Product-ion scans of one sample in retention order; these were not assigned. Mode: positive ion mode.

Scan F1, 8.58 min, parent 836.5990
**DOMINANT** 184.074
**INTERMEDIATE** 185.078,536.447,718.497,800.588,818.584,836.603
**MINOR** 86.098,289.222,314.103,452.061,472.753,474.362,496.486,555.258,691.654,737.504,819.590

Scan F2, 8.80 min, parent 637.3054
**DOMINANT** 581.241,582.248
**INTERMEDIATE** 123.116,147.118,184.074,240.074,247.976,265.281,275.241,325.270,337.025,345.911,393.082,469.108,495.422,525.177,583.246,637.304

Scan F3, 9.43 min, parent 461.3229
**DOMINANT** 459.374,461.323
**INTERMEDIATE** 95.086,110.056,127.073,152.085,179.138,180.132,191.176,192.095,213.105,215.185,228.143,279.123,319.168,389.164,402.232,418.288

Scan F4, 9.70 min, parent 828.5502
**DOMINANT** 184.074
**INTERMEDIATE** 102.093,146.983,305.980,306.990,411.417,424.329,623.484,624.494,645.487,646.489,769.468,770.477,825.482,826.488,826.548,826.670,828.547

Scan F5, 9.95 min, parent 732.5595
**DOMINANT** 184.073,552.501,589.482,595.470
**INTERMEDIATE** 113.101,125.130,241.195,262.249,277.213,280.266,363.249,553.508,554.504,570.513,573.488,590.488,591.495,715.565

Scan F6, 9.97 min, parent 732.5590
**DOMINANT** 184.073,552.498,589.482,595.476
**INTERMEDIATE** 179.142,239.240,277.216,298.277,351.251,393.306,534.489,553.507,570.512,571.513,573.480,590.486,591.491,690.541

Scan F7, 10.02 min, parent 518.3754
**DOMINANT** 361.192,417.254,418.261
**INTERMEDIATE** 132.100,165.131,251.233,264.265,270.280,270.317,305.130,362.195,414.257,419.259,469.374,473.311,473.397,474.316,516.398

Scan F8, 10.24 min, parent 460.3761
**DOMINANT** 418.325,460.374
**INTERMEDIATE** 108.086,109.062,123.085,124.094,166.092,179.111,190.097,261.191,291.113,313.324,415.345,419.332,442.208,457.299,458.361,458.474

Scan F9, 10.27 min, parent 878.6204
**DOMINANT** 184.074,264.268,518.491,536.504
**INTERMEDIATE** 211.208,255.294,265.270,272.258,506.487,519.499,519.560,537.507,698.560,699.560,860.607,861.601,875.580,876.590

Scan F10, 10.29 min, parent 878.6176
**DOMINANT** 184.070,264.267,518.492,519.494,536.504,537.509,698.552,699.560
**INTERMEDIATE** 252.267,282.279,289.262,321.152,506.487,507.500,520.507,746.460,860.608,876.604

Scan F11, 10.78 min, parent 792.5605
**DOMINANT** 184.073,651.533,790.555
**INTERMEDIATE** 126.009,161.195,164.007,227.204,267.269,341.308,650.499,652.538,653.537,722.489,737.442,780.550,789.550,790.635,792.571

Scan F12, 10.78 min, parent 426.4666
**DOMINANT** 324.326,426.467
**INTERMEDIATE** 85.101,93.071,111.122,130.998,135.113,156.058,165.087,188.107,189.002,198.215,202.760,226.133,244.262,269.170,342.216,408.462

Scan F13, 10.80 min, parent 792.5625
**DOMINANT** 184.074,651.536,652.539,789.546,790.559
**INTERMEDIATE** 99.115,146.995,177.114,185.109,279.081,323.122,648.514,651.479,653.545,655.788,737.443,758.567,792.563

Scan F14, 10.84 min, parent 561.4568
**DOMINANT** 124.088,559.438,561.461
**INTERMEDIATE** 80.051,109.101,136.088,138.050,167.093,209.116,219.068,405.329,416.360,443.485,456.481,475.355,517.395,520.425,559.618

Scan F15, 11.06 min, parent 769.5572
**DOMINANT** 184.073,625.468,627.538,628.542,758.570,759.583
**INTERMEDIATE** 185.091,230.196,279.087,288.260,331.991,338.206,359.228,611.360,625.516,626.525,628.026,629.544

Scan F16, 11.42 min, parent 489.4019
**DOMINANT** 128.075,133.104,170.030,211.171,239.237,246.988,247.225,303.269,360.124,405.327,433.320,433.358,443.376,448.375,475.501,487.149,487.409,489.395

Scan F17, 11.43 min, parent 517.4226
**DOMINANT** 96.921,97.065,101.074,105.069,137.061,138.087,165.133,166.821,167.075,169.028,169.116,202.071,214.188,245.120,343.000,401.340,515.438,517.424

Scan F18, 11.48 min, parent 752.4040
**DOMINANT** 184.072,709.383,710.386,711.384,712.375
**INTERMEDIATE** 86.094,135.093,146.986,166.064,273.217,313.270,435.318,482.523,578.523,611.542,613.470,709.492,713.488

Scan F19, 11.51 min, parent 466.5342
**DOMINANT** 466.532
**INTERMEDIATE** 98.098,132.094,137.136,202.220,209.202,214.252,254.288,285.300,365.672,385.303,423.359,450.507,451.495,463.249,464.422,464.485,464.518

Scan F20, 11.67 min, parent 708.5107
**DOMINANT** 184.072,495.266,551.327,552.331,607.390,608.394,663.450,664.454
**INTERMEDIATE** 99.081,121.106,440.215,493.302,496.263,554.341,609.405,704.525,705.513,706.534

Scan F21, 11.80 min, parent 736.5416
**DOMINANT** 184.074,599.505
**INTERMEDIATE** 95.084,123.074,125.000,163.172,185.077,227.129,237.729,276.915,285.009,337.261,444.410,446.273,551.318,599.294,608.418,736.551

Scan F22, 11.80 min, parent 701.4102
**DOMINANT** 184.075,701.407
**INTERMEDIATE** 86.102,124.086,129.069,163.076,172.133,177.119,185.073,200.095,201.918,239.120,253.073,265.125,309.130,480.258,614.908,699.550

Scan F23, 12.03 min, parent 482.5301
**DOMINANT** 480.549,482.531
**INTERMEDIATE** 226.253,254.283,255.290,258.279,268.308,282.314,464.518,465.519
**MINOR** 132.090,142.158,230.248,240.262,286.311,386.256,464.567,466.516

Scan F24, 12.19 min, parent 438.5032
**DOMINANT** 438.504
**INTERMEDIATE** 95.082,100.113,107.086,174.090,178.076,209.105,213.111,225.118,240.233,244.213,259.118,273.105,314.170,318.806,322.329,352.683,436.410

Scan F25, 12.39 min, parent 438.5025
**DOMINANT** 438.500
**INTERMEDIATE** 95.084,97.874,98.071,98.110,127.042,133.102,147.117,197.190,201.108,214.253,239.151,239.243,263.081,274.128,287.232,309.159,403.350

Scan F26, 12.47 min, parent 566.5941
**DOMINANT** 264.267,265.267
**INTERMEDIATE** 95.090,150.140,185.095,189.166,264.216,282.279,283.281,297.265,312.318,466.453,504.502,520.576,549.539,563.393,564.481,564.647

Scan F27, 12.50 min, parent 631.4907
**DOMINANT** 124.082,375.244,629.543,631.490
**INTERMEDIATE** 83.085,98.069,118.087,141.129,165.094,165.924,279.163,314.221,319.223,335.259,359.442,575.499,576.495,629.471

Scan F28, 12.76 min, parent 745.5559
**DOMINANT** 184.070,603.533,604.535
**INTERMEDIATE** 95.083,96.092,117.093,164.006,231.194,254.114,290.768,307.207,385.271,494.564,575.360,600.504,604.593,605.548,742.629

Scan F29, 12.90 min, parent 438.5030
**DOMINANT** 438.502
**INTERMEDIATE** 86.096,106.066,109.101,133.106,142.082,147.077,149.095,155.140,177.108,214.255,215.103,221.162,271.245,314.296,325.140,390.369,436.390

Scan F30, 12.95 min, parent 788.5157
**DOMINANT** 184.072
**INTERMEDIATE** 83.960,124.084,164.008,185.080,277.101,495.477,623.519,625.506,645.484,647.519,648.503,649.504,650.506,747.498,784.481,786.518,788.517

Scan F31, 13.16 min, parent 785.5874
**DOMINANT** 184.073
**INTERMEDIATE** 146.982,185.077,598.486,781.546,785.590
**MINOR** 86.098,164.010,339.282,600.483,643.525,646.481,647.508,649.521,722.484,723.484,747.488,782.556

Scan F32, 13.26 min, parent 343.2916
**DOMINANT** 240.232,296.293
**INTERMEDIATE** 96.089,107.088,124.086,145.982,189.046,199.092,229.035,233.036,239.117,240.030,240.746,241.237,292.232,296.338,341.172,341.352

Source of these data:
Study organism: Homo sapiens
Mass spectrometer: maXis
Material: fermented food
Food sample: FF5
Data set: CF Sputum vs. Food
